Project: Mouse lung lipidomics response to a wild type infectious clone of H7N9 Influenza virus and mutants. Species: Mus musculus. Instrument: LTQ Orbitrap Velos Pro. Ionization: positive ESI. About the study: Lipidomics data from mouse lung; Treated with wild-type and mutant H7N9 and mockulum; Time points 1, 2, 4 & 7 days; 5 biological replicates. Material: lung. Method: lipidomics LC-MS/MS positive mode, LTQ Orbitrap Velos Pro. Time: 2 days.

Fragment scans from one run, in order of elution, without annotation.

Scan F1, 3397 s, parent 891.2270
```text
  185.1358 , 20
  208.1079 , 20
  355.2728 , 40
  415.1516 , 19
  416.0573 , 33
  429.0832 , 22
  431.3198 , 23
  490.1837 , 19
  492.4447 , 17
  504.5994 , 18
  505.3622 , 23
  506.1797 , 17
  563.2248 , 34
  564.0916 , 29
  579.1691 , 20
  580.1926 , 55
  638.2389 , 23
  654.2603 , 47
  655.0195 , 17
  706.6868 , 38
  726.2627 , 67
  742.6288 , 17
  772.4653 , 21
  786.2504 , 24
  795.1067 , 17
  803.0746 , 22
  806.7506 , 17
  808.6896 , 89
  809.7542 , 85
  827.8489 , 27
  830.6025 , 52
  831.5520 , 100
  832.3889 , 24
  833.6954 , 46
  872.7390 , 69
  873.7697 , 54
```

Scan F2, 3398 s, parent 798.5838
```text
  183.9987 , 33
  184.9662 , 5
  185.9998 , 2
  414.3170 , 2
  505.3122 , 2
  614.6421 , 1
  655.6965 , 7
  656.6675 , 17
  657.6084 , 100
  658.4703 , 2
  675.5493 , 5
  699.6915 , 1
  738.5990 , 10
  739.6215 , 10
  740.6115 , 2
  755.5284 , 49
  779.7546 , 1
  780.6543 , 2
```

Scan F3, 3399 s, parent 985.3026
```text
  311.2198 , 22
  326.0521 , 12
  341.1124 , 38
  356.1479 , 67
  358.1691 , 11
  430.9615 , 14
  434.2289 , 30
  489.3719 , 42
  554.5719 , 11
  702.4856 , 38
  727.3896 , 31
  741.5426 , 12
  776.1404 , 28
  782.0198 , 14
  813.5073 , 14
  842.1492 , 35
  881.9839 , 32
  884.8154 , 40
  889.8329 , 16
  896.9095 , 33
  940.9197 , 43
  950.2083 , 30
  956.6898 , 67
  967.0356 , 100
  967.8501 , 44
  970.4785 , 42
```

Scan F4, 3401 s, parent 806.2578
```text
  207.0412 , 1
  237.0870 , 16
  238.0707 , 6
  239.0867 , 5
  311.1294 , 2
  461.2224 , 1
  535.2067 , 2
  756.3453 , 15
  757.2521 , 100
  757.9370 , 3
```

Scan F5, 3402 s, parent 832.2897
```text
  146.9810 , 24
  149.0438 , 3
  184.0722 , 34
  185.0756 , 2
  221.0820 , 5
  223.0665 , 1
  225.0414 , 2
  237.0780 , 13
  239.0931 , 2
  281.0492 , 4
  285.0081 , 2
  297.0164 , 1
  299.0599 , 5
  341.0146 , 1
  341.3043 , 4
  355.0680 , 17
  356.0664 , 1
  359.0251 , 2
  415.0346 , 4
  429.0855 , 2
  469.2614 , 1
  478.3253 , 1
  489.2407 , 2
  551.4966 , 2
  576.2896 , 1
  627.5315 , 10
  649.5124 , 100
  650.5198 , 8
  772.5099 , 2
  773.5032 , 35
  774.4977 , 3
  830.6418 , 8
```

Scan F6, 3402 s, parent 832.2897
```text
  184.0192 , 1
  236.9919 , 2
  280.9919 , 2
  355.0177 , 10
  415.1042 , 1
  429.0730 , 2
  462.3723 , 1
  478.4230 , 2
  503.1733 , 2
  576.3727 , 2
  637.2069 , 1
  647.6042 , 5
  649.5498 , 18
  653.0587 , 4
  691.6924 , 2
  755.2163 , 24
  771.5737 , 1
  772.6718 , 16
  773.5365 , 100
  774.6097 , 3
  789.6346 , 1
  814.0498 , 4
  814.9749 , 3
  830.7589 , 3
```

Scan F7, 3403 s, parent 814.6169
```text
  184.0173 , 100
  185.0215 , 20
  185.9869 , 4
  525.5279 , 1
  530.3800 , 1
  673.6016 , 4
  755.6189 , 2
  756.6245 , 2
  771.6515 , 6
  795.7839 , 1
  796.8311 , 1
```

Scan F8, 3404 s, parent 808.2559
```text
  146.9813 , 10
  163.0591 , 3
  165.0555 , 1
  181.0697 , 1
  184.0724 , 13
  185.0771 , 1
  223.0645 , 2
  225.0591 , 2
  237.0781 , 100
  238.0787 , 48
  239.0746 , 63
  240.0761 , 14
  241.0708 , 5
  311.0976 , 4
  312.0965 , 4
  313.0943 , 6
  314.0986 , 1
  357.0640 , 1
  603.5319 , 5
  625.5134 , 8
  749.5027 , 2
```

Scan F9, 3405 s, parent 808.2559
```text
  209.0546 , 1
  237.0377 , 9
  238.0792 , 5
  239.0347 , 8
  240.0286 , 2
  241.0886 , 1
  313.1312 , 1
  535.2397 , 1
  537.2186 , 1
  625.5673 , 3
  749.5626 , 14
  757.3116 , 2
  758.5255 , 17
  759.2421 , 100
  759.8710 , 4
```

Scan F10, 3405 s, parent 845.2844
```text
  184.0448 , 6
  462.5157 , 2
  469.4730 , 2
  478.2639 , 2
  480.5008 , 2
  520.5046 , 1
  547.3952 , 2
  550.6917 , 2
  580.1989 , 4
  596.1356 , 2
  617.6945 , 2
  645.6156 , 2
  659.2175 , 2
  661.6677 , 4
  662.8414 , 2
  681.0885 , 1
  682.3893 , 2
  691.5165 , 2
  703.6605 , 10
  704.5811 , 2
  706.2764 , 2
  711.4784 , 2
  713.1289 , 1
  721.7789 , 6
  725.2695 , 2
  756.0439 , 2
  760.5778 , 2
  775.4734 , 1
  781.5214 , 3
  782.9418 , 2
  785.6202 , 100
  786.7190 , 67
  801.5942 , 12
  802.6222 , 6
  810.4276 , 1
  827.6786 , 20
```

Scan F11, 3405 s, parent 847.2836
```text
  184.0502 , 40
  391.3842 , 6
  425.3930 , 4
  446.1566 , 4
  478.4348 , 8
  479.5645 , 4
  490.4876 , 6
  492.1510 , 3
  516.3050 , 4
  548.5592 , 3
  565.7051 , 9
  591.5659 , 5
  612.4668 , 5
  626.7446 , 4
  657.5781 , 3
  662.6992 , 5
  663.7000 , 7
  664.7686 , 5
  667.1294 , 3
  705.6935 , 55
  706.6641 , 100
  723.7363 , 7
  724.7086 , 5
  727.7025 , 3
  760.5129 , 7
  765.9679 , 5
  770.3727 , 12
  773.8121 , 6
  774.6313 , 5
  786.5996 , 4
  787.6738 , 69
  788.6240 , 56
  802.8151 , 3
  803.6527 , 9
  828.5699 , 11
  829.5470 , 11
```

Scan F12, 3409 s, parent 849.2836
```text
  184.0046 , 57
  281.0911 , 11
  282.2036 , 15
  300.1138 , 11
  429.1148 , 24
  430.1735 , 15
  504.2326 , 28
  534.2622 , 15
  540.6122 , 11
  559.6050 , 12
  567.9978 , 19
  580.2106 , 10
  659.5129 , 11
  664.6138 , 21
  665.7097 , 32
  666.6181 , 12
  707.0355 , 19
  707.6401 , 30
  708.7374 , 62
  726.3462 , 36
  727.3611 , 10
  772.0840 , 78
  785.8873 , 30
  789.4780 , 100
  790.1979 , 36
  790.8573 , 40
  795.8114 , 11
  800.2251 , 41
  803.8474 , 23
  806.0540 , 24
  806.6793 , 56
  814.5632 , 15
  830.8275 , 66
  831.7985 , 14
  832.8470 , 26
  835.6852 , 11
```

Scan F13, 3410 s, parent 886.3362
```text
  184.0894 , 6
  283.1805 , 5
  381.2827 , 5
  506.5432 , 9
  507.4557 , 9
  544.3865 , 6
  546.3699 , 6
  547.4225 , 6
  601.4495 , 7
  602.3742 , 5
  603.5572 , 8
  630.1500 , 6
  653.1506 , 6
  701.6790 , 33
  702.7468 , 17
  703.5249 , 8
  730.6573 , 5
  740.8184 , 23
  768.7888 , 5
  788.0817 , 7
  798.6229 , 12
  799.6282 , 16
  802.6633 , 5
  804.6514 , 6
  822.0267 , 9
  823.9602 , 15
  824.9359 , 10
  825.6844 , 28
  826.6598 , 100
  827.6692 , 69
  840.9514 , 8
  850.8895 , 7
  855.7762 , 10
  867.8275 , 46
  868.7990 , 38
  870.0248 , 6
```

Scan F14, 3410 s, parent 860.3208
```text
  95.0852 , 8
  99.0273 , 4
  115.0235 , 4
  120.9654 , 7
  129.8947 , 5
  139.9665 , 4
  146.9811 , 71
  150.8100 , 5
  165.1942 , 5
  184.0722 , 100
  205.7654 , 4
  207.9966 , 19
  231.1257 , 5
  237.0787 , 6
  290.8472 , 5
  344.4124 , 5
  346.2044 , 5
  351.1125 , 5
  417.0175 , 5
  596.2682 , 5
  655.5623 , 9
  655.6744 , 4
  677.5433 , 12
  805.2756 , 5
```

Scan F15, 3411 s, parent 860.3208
```text
  183.9932 , 1
  207.9430 , 1
  297.1832 , 1
  309.3623 , 1
  397.1972 , 1
  415.1870 , 1
  478.3980 , 1
  503.1167 , 2
  529.3864 , 3
  531.3887 , 1
  565.1695 , 2
  578.6362 , 1
  623.3390 , 1
  637.2020 , 2
  652.9164 , 1
  653.6948 , 2
  674.6415 , 2
  675.5643 , 9
  676.6323 , 8
  677.6110 , 19
  681.1929 , 2
  695.4512 , 1
  737.5742 , 4
  740.9629 , 1
  755.3772 , 2
  772.5334 , 3
  773.5980 , 4
  797.9116 , 1
  799.6721 , 5
  800.5745 , 43
  801.5725 , 100
  802.6025 , 3
  817.5554 , 2
  841.7861 , 3
  842.7782 , 7
  843.7450 , 1
```

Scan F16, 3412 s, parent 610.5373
```text
  149.0440 , 9
  167.0547 , 2
  221.0830 , 21
  225.0413 , 1
  239.0936 , 10
  266.9976 , 2
  281.0496 , 10
  283.2632 , 1
  285.0081 , 13
  299.0602 , 14
  344.9736 , 2
  355.0681 , 100
  371.1000 , 2
  373.0773 , 1
  400.9827 , 7
  415.0348 , 10
  418.9928 , 4
  489.0525 , 4
```

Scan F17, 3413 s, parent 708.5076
```text
  184.0723 , 10
  185.0759 , 2
  186.0771 , 1
  439.2005 , 4
  495.2636 , 61
  551.3256 , 100
  607.3882 , 67
  663.4498 , 16
```

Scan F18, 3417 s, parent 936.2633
```text
  207.0142 , 9
  266.9559 , 24
  280.9820 , 67
  283.2046 , 14
  311.3497 , 11
  325.0394 , 7
  341.1133 , 67
  355.1015 , 52
  371.1331 , 100
  400.9810 , 8
  428.5082 , 7
  429.1801 , 93
  445.1171 , 96
  475.1297 , 7
  477.1829 , 12
  503.2171 , 34
  519.2159 , 40
  565.1572 , 12
  638.2531 , 9
  667.1078 , 7
  675.3750 , 10
  683.8650 , 13
  728.9800 , 14
  734.6693 , 12
  753.9382 , 7
  764.5591 , 9
  799.2750 , 7
  815.0309 , 7
  833.7594 , 17
  875.7557 , 9
  876.6709 , 24
  877.6508 , 21
  904.7517 , 7
  917.7012 , 49
  918.5087 , 18
  919.2028 , 13
```

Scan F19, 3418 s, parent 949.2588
```text
  281.3469 , 38
  366.1362 , 32
  489.0223 , 27
  591.3538 , 32
  607.5287 , 39
  640.6970 , 21
  646.3258 , 22
  652.2913 , 22
  664.5902 , 28
  666.5720 , 26
  667.2203 , 29
  672.2964 , 34
  687.7479 , 27
  692.8223 , 23
  696.4432 , 71
  717.6284 , 27
  728.0139 , 41
  742.7070 , 25
  748.7482 , 24
  771.9197 , 24
  780.2665 , 27
  807.7222 , 30
  808.6365 , 31
  822.6609 , 48
  835.9954 , 34
  868.1045 , 35
  888.9021 , 87
  889.6757 , 100
  894.9049 , 23
  907.4780 , 34
  917.3939 , 59
  922.3105 , 22
  930.8434 , 75
  931.7004 , 62
  933.0546 , 33
  939.9408 , 34
```

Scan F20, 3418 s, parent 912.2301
```text
  149.0441 , 26
  150.0433 , 6
  167.0544 , 7
  184.0712 , 6
  223.0619 , 26
  224.0634 , 7
  225.0472 , 18
  226.0410 , 8
  227.0394 , 10
  266.9991 , 9
  281.0503 , 31
  282.0502 , 17
  283.0470 , 29
  284.0496 , 7
  285.0084 , 52
  286.0089 , 28
  287.0052 , 42
  288.0064 , 6
  299.0595 , 38
  300.0598 , 18
  301.0578 , 29
  302.0584 , 12
  341.0149 , 11
  342.0163 , 18
  343.0150 , 28
  344.0182 , 7
  345.0103 , 8
  355.0685 , 72
  356.0688 , 61
  357.0654 , 100
  358.0650 , 39
  359.0302 , 35
  360.0275 , 29
  361.0245 , 51
  362.0268 , 13
  431.0823 , 9
```

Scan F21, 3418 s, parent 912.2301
```text
  266.9961 , 25
  267.9839 , 16
  269.0014 , 27
  281.0680 , 45
  282.0230 , 28
  283.1287 , 44
  284.1114 , 12
  340.9963 , 23
  342.0185 , 22
  343.0154 , 39
  344.0171 , 22
  345.0935 , 13
  355.1058 , 43
  356.0588 , 42
  357.0837 , 64
  358.2128 , 22
  359.1302 , 20
  371.1039 , 59
  372.1307 , 52
  373.1252 , 92
  374.0994 , 32
  375.1312 , 22
  429.0816 , 24
  430.1266 , 30
  431.0999 , 53
  432.1260 , 28
  433.1117 , 20
  445.1856 , 34
  446.1564 , 42
  447.1310 , 100
  448.1683 , 42
  449.1725 , 35
  505.2045 , 12
  521.2526 , 27
  522.2122 , 14
  523.1429 , 22
```

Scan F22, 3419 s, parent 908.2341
```text
  120.0320 , 1
  149.0441 , 12
  167.0546 , 2
  209.0093 , 2
  221.0837 , 2
  223.0624 , 17
  225.0418 , 12
  266.9969 , 7
  268.9764 , 2
  281.0497 , 24
  285.0083 , 40
  299.0601 , 30
  336.8682 , 1
  339.0396 , 2
  341.0159 , 26
  355.0680 , 100
  359.0266 , 45
  371.0985 , 4
  376.2107 , 1
  415.0344 , 3
  429.0858 , 12
  779.7216 , 1
  805.2634 , 1
```

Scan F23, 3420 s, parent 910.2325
```text
  108.9891 , 4
  149.0435 , 14
  161.8775 , 4
  223.0620 , 21
  225.0424 , 14
  227.0355 , 4
  263.8990 , 4
  266.9984 , 8
  268.8752 , 5
  281.0498 , 29
  282.0501 , 11
  283.0442 , 7
  285.0082 , 41
  286.0062 , 9
  287.0055 , 11
  299.0603 , 31
  300.0620 , 14
  300.9067 , 4
  301.0583 , 8
  341.0156 , 24
  342.0206 , 9
  343.0149 , 19
  355.0676 , 100
  356.0693 , 44
  357.0659 , 58
  359.0271 , 37
  360.0283 , 20
  361.0238 , 16
  362.3336 , 4
  384.3278 , 5
  394.3249 , 5
  429.0921 , 8
  606.0236 , 4
  609.4070 , 5
  786.5700 , 6
  809.8185 , 5
```

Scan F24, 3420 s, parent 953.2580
```text
  212.1140 , 6
  250.9345 , 4
  281.0339 , 6
  415.1863 , 5
  432.1181 , 4
  492.0754 , 4
  537.6338 , 5
  564.2253 , 5
  594.5153 , 5
  597.5019 , 4
  616.0107 , 7
  628.4288 , 10
  635.6130 , 6
  638.2742 , 5
  656.5607 , 4
  658.4375 , 8
  691.6091 , 5
  709.8126 , 4
  712.4664 , 10
  724.7180 , 6
  744.7145 , 10
  748.8040 , 19
  769.7178 , 11
  770.7903 , 16
  805.8239 , 7
  809.6063 , 5
  823.8782 , 11
  834.7310 , 12
  893.7104 , 100
  894.7568 , 44
  895.5289 , 4
  896.1935 , 6
  909.7174 , 7
  917.1372 , 5
  934.9479 , 14
  935.7708 , 24
```

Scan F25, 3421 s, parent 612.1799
```text
  149.0441 , 33
  150.0425 , 4
  151.0407 , 8
  167.0550 , 6
  221.0829 , 36
  222.0825 , 11
  223.0794 , 14
  225.0418 , 4
  239.0931 , 19
  240.0951 , 5
  241.0906 , 8
  266.9983 , 8
  268.9928 , 4
  281.0498 , 18
  282.0494 , 6
  283.0468 , 14
  283.2609 , 7
  284.2654 , 5
  285.0082 , 42
  286.0081 , 19
  287.0052 , 32
  299.0602 , 20
  300.0603 , 10
  301.0571 , 18
  344.9741 , 3
  346.9725 , 7
  355.0680 , 64
  356.0686 , 39
  357.0657 , 100
  400.9830 , 7
  401.9825 , 7
  402.9807 , 17
  415.0369 , 3
  417.0325 , 13
  418.9935 , 4
  420.9911 , 11
```

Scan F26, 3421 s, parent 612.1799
```text
  221.0583 , 4
  222.0668 , 2
  223.0834 , 2
  267.0027 , 2
  269.0504 , 1
  281.0091 , 4
  282.0840 , 2
  283.0348 , 6
  284.1302 , 2
  307.2542 , 1
  355.0541 , 55
  356.0474 , 35
  357.0510 , 100
  371.0930 , 3
  372.1890 , 2
  373.0812 , 5
  417.0486 , 1
  491.1440 , 2
  576.6490 , 1
  579.0887 , 8
  593.7853 , 1
  594.9509 , 6
```

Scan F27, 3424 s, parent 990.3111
```text
  298.1352 , 14
  408.1385 , 24
  429.0562 , 14
  528.4796 , 15
  559.2262 , 14
  612.4355 , 18
  628.7583 , 15
  646.3903 , 17
  659.1322 , 18
  685.8206 , 32
  691.7886 , 15
  704.5723 , 15
  721.4513 , 26
  728.9147 , 14
  734.7438 , 24
  780.6862 , 26
  795.4764 , 18
  801.8073 , 21
  807.1326 , 26
  832.2311 , 39
  854.6263 , 20
  858.5841 , 23
  860.6422 , 20
  867.5505 , 17
  890.5686 , 23
  895.2321 , 32
  902.0898 , 16
  914.7444 , 33
  930.0522 , 26
  931.9446 , 15
  932.7233 , 36
  945.2424 , 23
  954.2795 , 24
  955.6317 , 25
  971.5417 , 14
  972.8109 , 100
```

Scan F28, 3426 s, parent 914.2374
```text
  268.9697 , 1
  280.9965 , 2
  282.0332 , 1
  282.9961 , 3
  284.0031 , 2
  285.0040 , 1
  341.9525 , 1
  343.0005 , 3
  343.9854 , 1
  344.9479 , 1
  355.0433 , 1
  356.1020 , 2
  357.1331 , 4
  358.0965 , 2
  359.0207 , 2
  371.0766 , 2
  372.1027 , 2
  373.0993 , 4
  374.0721 , 3
  375.0787 , 2
  376.1270 , 1
  431.1085 , 2
  432.1184 , 2
  433.1190 , 2
  434.1193 , 1
  446.1289 , 2
  447.1328 , 4
  448.1100 , 4
  449.0767 , 4
  450.0823 , 1
  451.0821 , 1
  521.1498 , 1
  522.1826 , 1
  523.1803 , 2
  895.7324 , 1
  914.2323 , 100
```

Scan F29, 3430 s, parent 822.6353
```text
  184.0302 , 83
  185.0388 , 3
  508.5015 , 1
  639.6527 , 3
  680.6818 , 3
  681.6493 , 100
  682.2993 , 5
  740.5946 , 5
  759.9075 , 1
  762.6458 , 5
  763.6202 , 10
  778.7035 , 2
  779.5750 , 1
  804.7148 , 2
  822.6437 , 14
```

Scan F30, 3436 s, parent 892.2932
```text
  221.0786 , 14
  266.9769 , 26
  280.9923 , 24
  282.0086 , 21
  325.9189 , 8
  341.0214 , 33
  342.0517 , 26
  355.0733 , 65
  356.0854 , 67
  371.2474 , 38
  372.0837 , 40
  429.1237 , 38
  430.0890 , 59
  445.1529 , 51
  446.1217 , 64
  503.1452 , 35
  504.1683 , 52
  520.1967 , 28
  577.0238 , 25
  578.2601 , 61
  593.9440 , 19
  605.6985 , 10
  708.7057 , 17
  800.1106 , 9
  807.8719 , 14
  808.7510 , 57
  815.2487 , 20
  816.2916 , 100
  829.7347 , 20
  832.6901 , 9
  833.7728 , 32
  834.7943 , 15
  835.6923 , 26
  848.7566 , 12
  874.7705 , 24
  875.7487 , 19
```
